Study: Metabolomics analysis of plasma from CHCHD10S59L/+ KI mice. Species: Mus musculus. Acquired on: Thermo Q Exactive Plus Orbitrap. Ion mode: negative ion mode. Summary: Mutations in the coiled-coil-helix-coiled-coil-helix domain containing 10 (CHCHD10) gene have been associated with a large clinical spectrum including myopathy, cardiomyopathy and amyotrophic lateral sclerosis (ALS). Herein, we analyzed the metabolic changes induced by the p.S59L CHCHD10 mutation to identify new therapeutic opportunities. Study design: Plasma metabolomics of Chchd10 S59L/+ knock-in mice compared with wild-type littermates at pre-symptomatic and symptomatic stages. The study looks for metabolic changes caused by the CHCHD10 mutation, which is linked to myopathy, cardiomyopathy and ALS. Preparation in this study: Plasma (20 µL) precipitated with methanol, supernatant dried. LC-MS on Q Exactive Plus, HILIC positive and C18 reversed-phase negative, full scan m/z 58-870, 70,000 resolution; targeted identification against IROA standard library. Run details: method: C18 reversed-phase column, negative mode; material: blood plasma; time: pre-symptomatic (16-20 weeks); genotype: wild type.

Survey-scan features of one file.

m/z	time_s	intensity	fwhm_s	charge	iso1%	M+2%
101.023	967	2.1e5	37	-	-	-
851.824	967	1.2e5	3	-	-	-
101.923	967	1.7e5	14	-	-	-
115.952	967	1.3e5	5	-	-	-
112.972	967	1.1e5	2	-	-	-
100.925	968	5.7e5	12	-	-	-
84.989	968	3.5e5	21	-	-	-
114.989	968	1.7e5	3	-	-	-
115.932	968	2.4e5	3	-	-	-
97.930	969	2.3e5	25	-	-	-
115.887	969	1.4e5	4	-	-	-
537.386	972	1.3e5	10	1	33	-
114.989	972	2.1e5	2	-	-	-
117.924	973	5.4e5	16	-	-	-
100.925	973	5.3e5	3	1	7	-
114.989	974	2.1e5	2	-	-	-
115.887	975	1.4e5	4	-	-	-
114.989	975	2.2e5	5	-	-	-
844.572	975	1.1e5	9	-	-	-
115.886	977	1.2e5	1	-	-	-
537.389	977	1.1e5	5	1	36	-
115.952	978	1.4e5	3	-	-	-
115.954	979	1.3e5	2	-	-	-
146.922	979	1.1e5	3	-	-	-
115.954	981	1.1e5	3	-	-	-
114.989	981	2.0e5	5	-	-	-
115.887	981	1.3e5	4	-	-	-
146.922	981	1.1e5	2	-	-	-
115.886	982	1.4e5	3	-	-	-
146.923	983	1.2e5	3	-	-	-
783.836	983	1.2e5	5	-	-	-
100.932	983	2.8e5	10	-	-	-
112.997	983	2.0e5	3	-	-	-
556.309	984	1.9e5	2	1	52	-
89.023	986	4.8e5	1	-	-	-
112.997	986	1.1e5	2	-	-	-
115.887	987	1.4e5	5	-	-	-
